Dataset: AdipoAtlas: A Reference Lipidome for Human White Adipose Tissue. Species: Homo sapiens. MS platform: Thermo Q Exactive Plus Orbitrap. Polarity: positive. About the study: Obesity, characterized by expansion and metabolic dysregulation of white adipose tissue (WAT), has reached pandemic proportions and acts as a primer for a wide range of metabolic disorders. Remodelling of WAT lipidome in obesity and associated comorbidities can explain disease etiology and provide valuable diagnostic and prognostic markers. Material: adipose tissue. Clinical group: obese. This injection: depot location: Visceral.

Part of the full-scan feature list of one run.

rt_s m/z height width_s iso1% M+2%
1153 784.582 2.4e6 19 48 -
1153 754.574 2.1e6 11 51 14
1153 826.571 1.2e6 17 - -
1153 811.099 8.9e5 13 - -
1155 548.504 3.7e6 10 40 9
1155 688.587 7.6e5 10 54 -
1155 361.273 6.8e5 11 - -
1157 159.011 2.2e6 18 - -
1157 214.084 1.4e6 8 - -
1158 807.634 5.1e6 15 49 14
1158 214.085 1.1e6 4 - -
1159 177.055 2.5e6 18 - -
1159 878.585 2.5e6 22 51 -
1159 768.551 1.6e6 9 43 11
1159 827.575 6.3e5 16 - -
1159 619.549 1.0e6 10 26 -
1160 149.023 2.1e6 8 - -
1160 644.561 9.4e5 18 52 -
1160 918.694 7.1e5 9 58 27
1160 601.518 5.9e5 15 - -
1160 184.074 1.6e6 3 - -
1160 223.096 1.2e6 6 - -
1160 214.095 1.1e6 2 - -
1161 618.545 2.3e6 10 - -
1161 114.092 1.5e6 25 - -
1161 214.081 7.3e5 3 - -
1162 214.084 1.6e6 5 - -
1163 623.501 2.0e6 9 41 9
1163 649.516 7.8e5 11 46 -
1164 159.030 1.0e6 20 - -
1165 149.023 2.3e6 9 - -
1166 573.485 1.3e6 7 41 7
1167 102.092 3.5e6 23 - -
1167 226.951 1.2e6 10 - -
1167 288.922 6.2e5 9 - -
1168 311.258 1.2e6 13 26 -
1168 568.530 1.0e6 11 41 -
1169 184.073 9.2e5 5 - -
1169 821.650 6.8e5 8 53 -
1170 101.079 7.4e5 263 - -
1170 214.095 1.6e6 9 - -
1170 158.154 8.4e5 33 - -
1172 660.504 1.7e6 20 - -
1172 596.561 7.5e5 8 40 -
1172 832.697 6.6e5 12 - -
1173 217.089 1.4e6 106 - -
1174 780.589 1.9e6 10 54 -
1174 647.579 6.2e5 9 - -
1175 159.011 2.3e6 16 - -
1175 638.599 1.3e6 6 19 -
1175 831.694 1.0e6 12 - -
1175 643.588 5.2e6 10 - -
1175 622.548 3.3e6 9 - -
1175 612.582 1.5e6 6 45 -
1175 662.511 1.1e6 15 37 -
1175 620.561 1.0e6 9 30 -
1175 577.494 8.7e5 7 - -
1175 577.543 8.1e5 9 41 -
1175 159.641 5.9e5 10 - -
1176 1239.053 2.7e6 12 - -
1176 666.602 1.2e6 12 45 -
1176 646.576 1.2e6 9 - -
1176 1264.065 1.1e6 10 - -
1176 570.545 9.9e5 11 - -
1176 570.517 7.2e5 11 - -
1176 337.273 1.5e6 11 - -
1176 341.305 1.1e6 12 33 -
1177 662.571 5.9e6 8 44 -
1177 644.590 9.7e5 7 - -
1177 623.551 9.3e5 8 - -
1177 659.500 3.6e6 17 - -
1177 1212.033 3.4e6 11 88 45
1177 1238.049 2.9e6 12 - -
1177 624.555 2.5e6 7 33 -
1177 667.526 1.6e6 14 47 -
1177 1240.056 1.3e6 10 86 72
1177 1265.068 1.0e6 9 - -
1177 711.514 8.2e5 12 46 -
1177 589.550 6.7e5 8 - -
1177 1267.074 6.5e5 7 77 -
1178 594.545 2.7e6 11 - -
1178 580.528 1.9e6 9 - -
1178 153.137 8.3e5 10 - -
1178 633.485 5.0e6 19 51 8
1178 986.720 9.2e5 7 68 -
1179 146.980 2.5e6 3 - -
1179 569.514 1.9e6 10 - -
1179 761.653 1.2e6 14 66 -
1179 552.571 1.0e6 8 37 -
1179 607.469 7.1e5 14 - -
1179 324.207 7.0e5 489 - -
1179 144.982 5.8e6 7 - -
1179 595.549 9.7e5 9 24 -
1180 118.065 2.1e6 55 - -
1180 215.089 1.8e6 160 - -
1180 612.532 1.2e6 6 - -
1181 149.023 1.9e6 8 - -
1181 636.556 5.9e5 6 - -
1182 1186.018 1.2e6 13 71 -
1182 685.498 1.2e6 18 - -
1182 593.502 5.8e5 16 - -
1183 223.096 1.4e6 23 - -
1183 630.618 7.9e5 11 - -
1185 664.587 3.9e6 10 45 7
1185 580.594 1.2e6 9 - -
1187 600.569 1.6e6 9 46 -
1187 669.542 2.8e6 9 43 10
1188 159.011 2.2e6 16 - -
1188 214.084 1.7e6 8 - -
1188 103.956 1.2e6 99 - -
1190 795.634 1.6e6 15 45 13
1190 620.597 1.3e6 10 49 10
1191 752.556 1.3e6 11 43 -
1192 730.574 5.4e6 11 46 11
1192 141.000 5.1e6 22 - -
1192 994.715 4.0e6 8 63 21
1192 972.734 2.6e6 11 60 -
1192 114.092 1.6e6 44 - -
1192 802.631 7.1e5 17 - -
1193 821.650 1.7e6 16 - -
1193 794.603 7.7e5 16 - -
1194 214.084 1.5e6 13 - -
1194 822.653 9.8e5 16 26 -
1194 565.519 8.4e5 11 37 -
1194 591.534 7.2e5 9 45 -
1195 772.621 5.5e6 19 45 -
1195 102.092 3.7e6 15 - -
1195 631.527 1.8e6 10 - -
1195 600.556 9.4e5 13 41 -
1195 628.602 3.0e6 9 42 10
1196 626.571 1.7e6 11 43 10
1196 605.511 1.2e6 11 40 10
1196 850.668 8.8e5 18 60 -
1196 684.569 1.2e6 9 52 14
1196 632.530 6.9e5 10 25 -
1197 1314.201 7.0e5 6 92 48
1199 149.023 2.7e6 18 - -
1202 184.073 1.9e6 5 - -
1202 214.095 1.4e6 9 - -
1202 616.564 1.2e6 10 44 -
1203 214.084 1.5e6 7 - -
1203 159.011 2.1e6 4 - -
1204 774.637 5.3e6 17 - -
1204 594.582 2.2e6 10 34 8
1204 827.672 8.3e5 14 22 -
1204 426.319 7.2e5 12 - -
1204 796.619 6.4e5 18 - -
1205 184.073 2.5e6 9 8 -
1205 149.023 2.3e6 5 - -
1205 576.571 7.6e5 8 42 -
1205 838.675 6.3e5 14 - -
1205 969.704 6.1e5 10 - -
1205 824.652 8.1e5 17 50 -
1205 215.095 5.8e5 6 - -
1206 102.092 2.9e6 9 - -
1206 214.084 1.4e6 9 - -
1206 968.700 1.0e6 11 - -
1207 748.621 3.4e6 16 42 11
1207 775.640 2.8e6 15 26 5
1207 903.653 2.7e6 18 56 18
1207 851.639 1.5e6 15 44 -
1207 826.668 1.4e6 17 - -
1207 836.167 1.1e6 12 20 -
1207 946.718 1.0e6 8 62 -
1208 620.597 4.1e6 10 40 10
1208 602.587 1.3e6 10 40 8
1208 217.089 1.2e6 11 - -
1208 970.726 7.8e5 9 64 -
1209 214.095 1.3e6 6 - -
1209 159.030 1.0e6 4 - -
1209 159.011 2.1e6 2 - -
1210 141.000 4.6e6 12 - -
1210 214.084 1.5e6 8 - -
1210 149.023 2.3e6 8 - -
1210 642.579 2.2e6 10 43 12
1211 832.663 8.5e5 8 53 16
1212 114.092 1.4e6 3 - -
1213 102.092 3.3e6 4 - -
1213 184.073 1.8e6 2 - -
1213 159.030 1.0e6 4 - -
1213 631.527 9.7e5 10 39 12
1213 766.655 6.3e5 17 47 16
1215 214.085 1.3e6 10 - -
1215 839.699 6.4e5 13 50 13
1216 184.073 2.2e6 3 - -
1216 114.092 1.5e6 7 - -
1217 800.652 9.7e5 32 - -
1217 102.092 2.5e6 4 - -
1217 149.023 2.5e6 8 - -
1217 823.159 8.5e5 17 - -
1217 145.017 7.4e5 50 - -
1217 852.683 5.9e5 16 - -
1218 159.011 2.3e6 3 - -
1218 100.076 5.7e6 2 - -
1218 214.095 1.1e6 5 - -
1219 102.092 2.8e6 4 - -
1220 184.073 3.0e6 5 - -
1220 647.458 1.6e6 10 54 -
1220 822.658 9.3e5 16 58 -
1221 877.637 2.5e6 18 - -
